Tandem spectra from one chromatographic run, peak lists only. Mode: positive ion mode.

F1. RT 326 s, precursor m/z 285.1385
132.0807;100, 90.0570;28, 136.0526;17, 154.0655;3

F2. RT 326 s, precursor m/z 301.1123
170.0367;100, 152.0296;65, 136.0510;40, 114.0694;11, 126.0381;11, 132.0839;11, 154.0603;11, 194.0521;11, 265.0834;11, 82.9939;5, 96.0896;5, 123.9734;5, 129.0042;5, 133.0580;5, 147.1396;5, 163.1155;5, 210.0605;5, 218.8875;5, 222.0802;5, 227.8091;5, 235.9647;5, 241.0630;5

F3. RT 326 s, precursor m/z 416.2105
154.0620;100, 136.0494;28, 223.1181;10, 306.0256;8, 249.9989;6, 170.0367;6, 152.0261;4, 267.1169;4, 249.0975;3, 285.1266;2, 71.0905;2, 129.0600;2, 155.0019;2, 241.1437;2, 268.0134;2, 327.1856;2, 410.0776;2

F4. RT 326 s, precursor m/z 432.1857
170.0385;100, 152.0261;11, 265.0788;9, 283.0965;7, 239.1053;3, 154.0690;2, 194.0423;2, 136.0543;1, 301.0967;1

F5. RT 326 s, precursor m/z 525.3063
132.0807;100, 263.1557;36, 170.0367;6, 90.0570;3, 152.0244;1, 197.0846;1, 265.0902;1, 283.0871;1, 394.1501;1

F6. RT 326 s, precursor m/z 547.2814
154.0638;100, 285.1266;92, 132.0790;65, 324.0410;53, 306.0232;33, 263.1580;28, 170.0367;27, 267.1146;27, 362.1682;19, 380.1804;12, 398.1949;12, 136.0494;7, 223.1265;7, 249.1020;7, 416.0959;7, 416.2077;7, 249.9945;5, 147.8292;2, 152.0261;2, 155.1157;2, 166.1394;2, 202.9078;2

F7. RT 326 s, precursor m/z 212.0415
98.9792;100, 54.9855;28, 152.0140;28, 45.0354;19, 68.8966;9, 72.9534;9, 80.9796;9, 91.0345;9, 146.8994;9, 170.0312;9, 43.9704;8, 83.0183;8, 85.0603;8, 86.8780;8, 89.0661;8, 142.9927;8, 148.1010;8, 153.9678;8, 154.9827;8, 158.0331;8, 158.1638;8, 159.0452;8

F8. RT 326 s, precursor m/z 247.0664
98.9876;100, 80.9758;4, 57.0342;3, 75.0448;2, 173.0277;1

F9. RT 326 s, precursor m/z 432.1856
170.0367;100, 98.9862;41, 283.0918;11, 265.0834;9, 152.0278;8, 239.1075;2, 80.9745;2, 173.0258;1, 222.0760;1

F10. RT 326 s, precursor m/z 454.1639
192.0214;100, 170.0367;40, 323.0905;28, 152.0261;7, 305.0749;7, 265.0765;5, 281.0713;5, 343.9933;5, 361.9917;5, 109.0774;2, 158.0666;2, 158.1815;2, 210.9638;2, 226.1132;2, 230.9401;2, 237.0648;2, 239.0966;2, 240.1082;2, 258.1234;2, 263.0508;2, 279.0933;2, 283.0989;2

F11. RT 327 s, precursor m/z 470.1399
207.9961;100, 339.0742;14, 192.0214;11, 165.9782;6, 321.0501;6, 322.9819;6, 132.0823;3, 168.0469;3, 170.0349;3, 189.9801;3, 197.9240;3, 253.0480;3, 267.7420;3, 279.0158;3, 295.0672;3, 297.0500;3, 323.0956;3, 378.0515;3, 450.3933;3, 452.1099;3, 453.1085;3, 304.1747;2

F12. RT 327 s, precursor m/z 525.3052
132.0807;100, 263.1534;27, 90.0570;1

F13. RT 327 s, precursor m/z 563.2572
170.0367;100, 301.1015;33, 283.0942;31, 132.0790;25, 378.1526;14, 396.1531;10, 263.1603;7, 414.1602;7, 265.0811;6, 432.1789;5, 152.0261;2, 239.1010;2, 194.0423;1, 282.2247;1, 302.8086;1, 470.1348;1

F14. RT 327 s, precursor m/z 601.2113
339.0613;100, 170.0385;46, 301.1089;35, 470.1378;34, 208.0022;22, 414.1688;22, 132.0823;17, 396.1504;17, 283.0965;11, 378.1472;11, 432.1789;11, 452.1218;11, 41.9933;6, 82.0276;6, 152.0001;6, 218.8168;6, 265.0788;6, 297.0525;6, 321.0627;6, 341.7268;6, 416.1619;6, 434.0976;6

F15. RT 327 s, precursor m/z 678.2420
285.1361;100, 170.0404;32, 547.1603;32, 416.0959;32, 154.0638;20, 529.1644;16, 324.0360;15, 416.2163;13, 398.0884;10, 339.0639;6, 511.1389;6, 132.0807;4, 301.1137;4, 306.0355;4, 419.0970;4, 437.0953;4, 81.9983;2, 136.0510;2, 188.0884;2, 284.2445;2, 287.8407;2, 369.0447;2

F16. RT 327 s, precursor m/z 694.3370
301.1137;100, 170.0349;87, 432.1818;30, 285.1385;6, 414.1746;5, 563.2669;5, 396.1504;4, 416.0844;4, 132.0823;2, 300.1950;2, 433.2108;2, 547.5121;2, 601.2463;2, 130.8319;1, 152.0278;1, 153.8528;1, 154.0707;1, 171.0424;1, 249.1419;1, 263.1466;1, 265.2276;1, 283.0942;1

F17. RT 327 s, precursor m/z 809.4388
416.2135;100, 285.1385;33, 547.2983;29, 547.1636;24, 301.1137;19, 170.0385;19, 529.1580;11, 432.1818;8, 132.0807;6, 263.1557;6, 414.1517;6, 147.8309;3, 154.0725;3, 211.1230;3, 213.0018;3, 283.0918;3, 289.7873;3, 291.1213;3, 294.0228;3, 332.2895;3, 366.7911;3, 372.1777;3

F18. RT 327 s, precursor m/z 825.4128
432.1877;100, 301.1162;25, 563.2535;22, 170.0404;8, 694.3290;4, 416.2135;3, 263.1557;2, 285.1361;1, 825.4202;1

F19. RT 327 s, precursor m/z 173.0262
70.0657;100, 98.9862;75, 80.9746;18, 40.9633;12, 57.0343;12, 116.0730;12, 62.9631;6, 68.0488;6, 72.9402;6, 74.0160;6, 82.0709;6, 102.0436;6, 111.0472;6, 127.1259;6, 133.1359;6, 142.8953;6, 145.0791;6, 42.9670;5, 51.0064;5, 51.9086;5, 117.9245;5, 118.9983;5

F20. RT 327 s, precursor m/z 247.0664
98.9862;100, 80.9746;3, 57.0343;3, 173.0259;1, 75.0448;1

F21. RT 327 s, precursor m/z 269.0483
98.9876;100, 80.9733;7, 176.9971;4, 57.0353;3, 195.0107;3, 126.0381;2, 137.0791;2, 173.0204;2

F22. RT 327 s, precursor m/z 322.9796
192.0215;100, 149.9986;24, 230.9316;14, 240.9998;11, 160.9010;7, 192.8949;7, 237.0757;7, 263.0464;7, 55.9232;4, 105.8506;4, 118.0771;4, 121.0568;4, 140.0419;4, 142.1068;4, 143.1390;4, 152.0192;4, 154.1528;4, 166.0561;4, 170.0349;4, 171.1215;4, 174.0182;4, 174.8906;4

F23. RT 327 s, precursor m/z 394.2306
132.0807;100, 90.0583;7, 113.0585;7, 280.7911;7, 330.7543;7, 128.0466;3, 144.0231;3, 145.0013;3, 146.8313;3, 151.9551;3, 152.1111;3, 160.2030;3, 161.2078;3, 164.1348;3, 167.8666;3, 168.9755;3, 182.9300;3, 187.1337;3, 192.0234;3, 232.7355;3, 233.9119;3, 239.9428;3

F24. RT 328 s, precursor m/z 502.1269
258.0670;100, 155.0317;59, 243.0571;45, 183.0269;40, 324.0537;38, 140.0203;37, 245.0638;36, 151.0556;34, 209.0636;32, 212.0573;26, 399.0929;26, 323.0854;18, 296.0650;14, 142.0347;12, 170.0349;12, 345.0733;12, 123.0566;11, 132.0807;10, 168.0159;10, 241.0324;10, 427.0870;10, 174.0126;9

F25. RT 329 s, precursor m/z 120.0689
56.0515;100, 74.0619;19, 57.0353;15, 46.0293;2

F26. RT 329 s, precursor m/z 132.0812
44.0506;100, 43.0305;25, 90.0570;5

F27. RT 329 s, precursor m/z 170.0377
44.0497;100, 124.0908;100, 90.0583;80, 83.0644;55, 87.0576;35, 43.0305;25, 81.0454;25, 96.0717;18, 110.0719;17, 68.0523;14, 86.0625;14, 97.0799;14, 56.0494;10, 72.0619;10, 82.0658;10, 109.0818;10, 128.0737;10, 41.0389;7, 58.0545;7, 69.0483;7, 84.0819;7, 93.0488;7

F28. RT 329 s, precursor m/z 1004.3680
84.0819;100, 885.2303;73, 1004.3578;68, 497.3703;36, 428.0576;17, 72.9618;11, 113.9869;11, 130.0678;11, 180.0125;11, 395.3005;11, 499.5321;11, 550.7065;11, 770.9374;11, 791.4016;11, 806.9874;11, 863.2613;11, 885.3432;11, 294.3434;6, 296.0868;6, 298.7164;6, 301.2430;6, 312.2028;6

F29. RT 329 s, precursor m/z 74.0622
57.0364;100, 56.0525;83, 43.0195;45, 44.0506;32, 45.0354;26, 42.0361;19, 53.9989;19, 59.0405;19, 41.0281;13, 56.8645;13, 40.0065;6, 51.2364;6, 52.2453;6, 53.0130;6, 56.5217;6, 61.1167;6, 61.6485;6, 64.3715;6, 70.1974;6, 74.0619;6, 49.0482;5, 51.0284;5

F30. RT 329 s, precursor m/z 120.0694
56.0514;100, 74.0619;21, 57.0353;17, 46.0302;2

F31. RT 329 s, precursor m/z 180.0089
56.0514;100, 74.0619;25, 57.0353;10, 58.0662;2, 84.0458;2, 45.0345;2, 78.9550;1

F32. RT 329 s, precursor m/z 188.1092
84.0458;100, 130.0534;15, 85.0317;4, 56.0493;4, 60.0447;4, 101.0720;4, 97.0771;3, 42.0352;3, 83.0631;3, 59.0621;2, 102.0549;2, 41.0398;1, 171.0828;1, 99.0575;1

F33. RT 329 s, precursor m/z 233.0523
84.0445;100, 113.9883;67, 130.0502;23, 72.9594;18, 56.9653;14, 56.0493;9, 69.9962;9, 85.0356;9, 97.0799;9, 98.9764;9, 171.0828;9, 189.0224;9, 53.0161;5, 60.0458;5, 66.0671;5, 67.9792;5, 71.9330;5, 72.0833;5, 102.0620;5, 111.0546;5, 128.0577;5, 132.0063;5

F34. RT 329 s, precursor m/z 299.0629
153.9835;100, 211.0086;27, 192.9944;9, 151.9689;2, 171.9977;2

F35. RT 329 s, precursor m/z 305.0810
164.0339;100, 120.0060;35, 62.9831;8

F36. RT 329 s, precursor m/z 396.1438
189.0243;100, 164.0357;49, 233.0549;12, 120.0045;10, 207.0344;6, 113.9898;4, 62.9831;2, 72.9618;2, 308.7285;2, 376.6973;2, 387.3964;2

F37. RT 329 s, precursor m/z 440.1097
277.0169;100, 321.0475;47, 232.9884;42, 308.0251;32, 352.0604;27, 164.0339;23, 396.0831;22, 250.9998;19, 211.0045;11, 440.1031;9, 189.0320;7, 219.9949;7, 120.0137;4, 255.0460;4, 113.9943;3, 180.0200;3, 203.9621;3, 223.1622;3, 230.9784;3, 295.0502;3, 299.0589;3, 153.9887;1

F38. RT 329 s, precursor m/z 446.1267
164.0357;100, 305.0822;17, 120.0075;6, 446.1322;2, 261.0533;1, 62.9831;1

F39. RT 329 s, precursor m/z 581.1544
164.0375;100, 462.0851;88, 440.1120;81, 418.0618;33, 581.1610;27, 374.0289;21, 396.0719;20, 305.0797;19, 330.0082;16, 537.1241;13, 277.0169;9, 321.0500;9, 352.0498;7, 446.1233;7, 120.0045;5, 186.1237;5, 343.0321;5, 180.0087;4, 232.9863;4, 261.0487;4, 308.0300;4, 348.0085;4

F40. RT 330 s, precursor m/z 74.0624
56.0514;100, 57.0364;51, 41.0290;29, 45.0364;29, 43.0185;22, 44.0524;22, 59.0384;22, 42.0379;15, 50.1757;15, 53.0151;15, 54.0113;15, 40.3459;7, 42.3730;7, 50.9772;7, 51.4398;7, 58.7968;7, 68.3889;7, 48.9793;6, 52.0069;6, 55.0105;6, 57.9667;6, 58.3804;6

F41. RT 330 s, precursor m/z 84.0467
42.0361;100, 41.0389;47, 56.0493;37, 84.0471;37, 43.0545;19, 45.9635;9, 53.9080;9, 55.0574;9, 57.0310;9, 40.0056;8, 50.0056;8, 51.0375;8, 52.0707;8, 54.9032;8, 58.0309;8, 65.0056;8, 67.9167;8, 69.0179;8, 73.9567;8, 74.0643;8, 75.0326;8, 81.8673;8

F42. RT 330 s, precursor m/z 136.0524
119.0396;100, 91.0600;80, 65.0441;40, 67.0301;40, 109.0143;40, 55.0303;20, 57.9517;20, 61.0673;20, 71.9772;20, 90.0756;20, 93.0637;20, 94.0451;20, 96.9733;20, 104.0566;20, 107.0569;20, 46.9145;17, 49.9241;17, 50.9732;17, 52.0565;17, 60.0545;17, 65.8992;17, 67.8854;17

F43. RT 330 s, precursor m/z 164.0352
62.9831;100, 120.0075;2

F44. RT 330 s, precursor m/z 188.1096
84.0458;100, 130.0534;11, 85.0304;5, 56.0504;3, 59.0611;3, 42.0343;3, 97.0771;2, 101.0749;2, 62.9820;2, 171.0810;2, 60.0469;2, 83.0605;2, 41.0407;2, 102.0578;1, 111.0605;1

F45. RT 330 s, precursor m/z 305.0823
164.0357;100, 120.0075;33, 62.9820;6, 84.0484;1

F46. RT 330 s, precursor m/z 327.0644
141.9894;100, 164.0339;40, 120.0060;13, 239.0075;8, 159.9984;8, 119.0013;5, 209.9769;5, 117.9916;5, 62.9809;3, 98.9848;3, 112.9613;2, 186.0183;2, 193.0080;2, 257.0249;2, 84.9657;1, 128.9562;1, 175.9645;1, 190.9945;1, 236.9955;1

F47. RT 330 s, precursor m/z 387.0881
164.0339;100, 120.0060;22, 305.0920;3, 62.9809;3, 141.9894;1, 239.0097;1

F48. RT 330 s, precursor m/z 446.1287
164.0357;100, 305.0822;19, 120.0060;5, 261.0510;1, 62.9831;1

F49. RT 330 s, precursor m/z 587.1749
446.1233;100, 164.0357;36, 305.0822;34, 587.1664;4, 402.0968;4, 468.1013;2, 261.0578;1, 424.0717;1, 120.0075;1, 444.7382;1

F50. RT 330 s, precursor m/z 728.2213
446.1263;100, 587.1664;20, 728.2167;19, 305.0822;9, 164.0321;6, 609.1530;6, 180.0049;2, 402.1081;2, 444.7649;2, 565.1160;2

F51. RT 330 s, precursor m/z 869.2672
869.2753;100, 587.1664;59, 446.1293;52, 728.2091;41, 750.2059;18, 164.0339;15, 715.4808;11, 777.1030;11, 305.0871;7, 609.1392;7, 728.8502;7, 746.4844;7, 747.5676;7, 748.5209;7, 776.0770;7, 204.2512;4, 228.9815;4, 244.2350;4, 253.9071;4, 257.2164;4, 468.0709;4, 479.3053;4

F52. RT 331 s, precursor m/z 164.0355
62.9842;100, 120.0075;3

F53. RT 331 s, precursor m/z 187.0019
62.9831;100, 104.9947;74, 70.0667;9, 84.9630;9, 51.9977;6, 88.0239;6, 118.9935;6, 120.0121;6, 141.9826;6, 43.0480;3, 46.9867;3, 83.0694;3, 95.9724;3, 118.0006;3, 124.0515;3, 134.0909;3, 135.1295;3, 142.9908;3, 164.0320;3, 124.8542;3, 127.1495;3, 128.0783;3

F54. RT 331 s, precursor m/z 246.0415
120.0075;100, 164.0356;67, 62.9831;63

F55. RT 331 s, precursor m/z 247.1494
120.0059;100, 62.9831;78, 164.0338;70, 165.0361;32, 70.0644;28, 121.0087;20, 175.1228;19, 188.0998;18, 116.0743;10, 130.0997;8, 74.0268;6, 115.0922;6, 57.0331;4, 60.0599;4, 71.0501;4, 88.0833;4, 90.0555;4, 98.0626;4, 112.0936;4, 128.9529;4, 142.0898;4, 158.1000;4

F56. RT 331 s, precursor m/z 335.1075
335.1080;100, 203.0537;13, 317.0959;9, 185.0419;5, 62.9831;3, 120.0090;3, 128.9545;3, 216.0149;3, 245.0723;3, 116.0774;2, 117.9930;2, 121.0087;2, 141.9877;2, 144.9351;2, 157.9923;2, 164.0428;2, 165.0433;2, 186.8452;2, 187.2411;2, 201.2394;2, 204.7837;2, 255.0009;2

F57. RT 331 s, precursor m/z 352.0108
128.9561;100, 141.9877;3, 104.9947;3, 106.0008;2, 84.9643;2, 181.9863;2

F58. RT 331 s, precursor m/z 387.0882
164.0356;100, 120.0059;11, 128.9561;4, 305.0771;3, 62.9831;2

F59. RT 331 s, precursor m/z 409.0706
164.0338;100, 239.0073;76, 141.9877;52, 120.0059;28, 321.0170;12, 257.0247;8, 283.0395;8, 128.9545;7, 134.0242;7, 160.0000;7, 223.9962;5, 244.9492;5, 297.0085;5, 327.0633;5, 62.9831;3, 186.0162;3, 209.9828;3, 245.0569;3, 261.0009;3, 268.0177;3, 291.9849;3, 41.9359;2

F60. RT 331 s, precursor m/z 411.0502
128.9561;100, 305.0182;27, 164.0320;21, 165.0379;16, 260.9963;12, 247.0122;7, 120.0075;6, 104.9933;5, 141.9877;5, 323.0295;5, 349.0446;5, 238.0002;4, 269.9839;4, 121.0087;2, 134.0160;2, 215.0060;2, 239.0073;2, 279.0062;2, 62.9875;1, 80.9428;1, 82.8684;1, 84.9682;1

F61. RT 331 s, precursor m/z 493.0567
128.9561;100, 349.0446;66, 164.0338;31, 165.0343;19, 305.0231;17, 352.0074;13, 411.0568;10, 387.0310;10, 308.0249;7, 431.0544;7, 120.0044;6, 134.0209;6, 263.9882;6, 321.9973;6, 323.0321;6, 343.0058;6, 344.9711;6, 104.9962;4, 247.0078;4, 315.0122;4, 327.0633;4, 329.0564;4

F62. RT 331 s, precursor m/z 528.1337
164.0356;100, 305.0795;90, 446.1260;60, 387.0863;27, 128.9561;7, 402.1022;5, 417.1224;4, 327.0633;4, 380.0567;3, 386.0999;3, 468.1070;3, 261.0508;3, 336.0271;3, 120.0105;2, 165.0325;2, 275.0740;2, 276.0702;2, 306.0794;2, 340.8930;2, 341.9005;2, 424.0829;2, 134.0209;1

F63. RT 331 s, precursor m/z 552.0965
164.0302;100, 349.0446;86, 305.0771;78, 402.0402;60, 128.9577;55, 446.1260;52, 385.9563;51, 388.0879;50, 490.0813;49, 345.9585;43, 316.9333;41, 411.0425;35, 387.0974;31, 120.0059;22, 274.9202;17, 306.0794;17, 337.0377;17, 381.0409;17, 420.0408;17, 234.9250;11, 239.0051;11, 323.0321;11

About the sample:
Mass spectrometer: ABI Sciex 6600 TripleTOF
Study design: Untargeted metabolomics of MCF-7 breast cancer cells comparing control cells with YEATS4 knockdown cells. The study tests how this histone crotonylation reader affects fatty acid metabolism. Pooled QC samples were also run.
Preparation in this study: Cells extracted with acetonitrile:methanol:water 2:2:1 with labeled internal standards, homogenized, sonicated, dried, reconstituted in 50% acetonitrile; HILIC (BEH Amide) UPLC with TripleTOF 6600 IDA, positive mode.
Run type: pooled QC
Run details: treatment: quality control; material: Breast cancer cells; sample source: MCF-7 cell
Study: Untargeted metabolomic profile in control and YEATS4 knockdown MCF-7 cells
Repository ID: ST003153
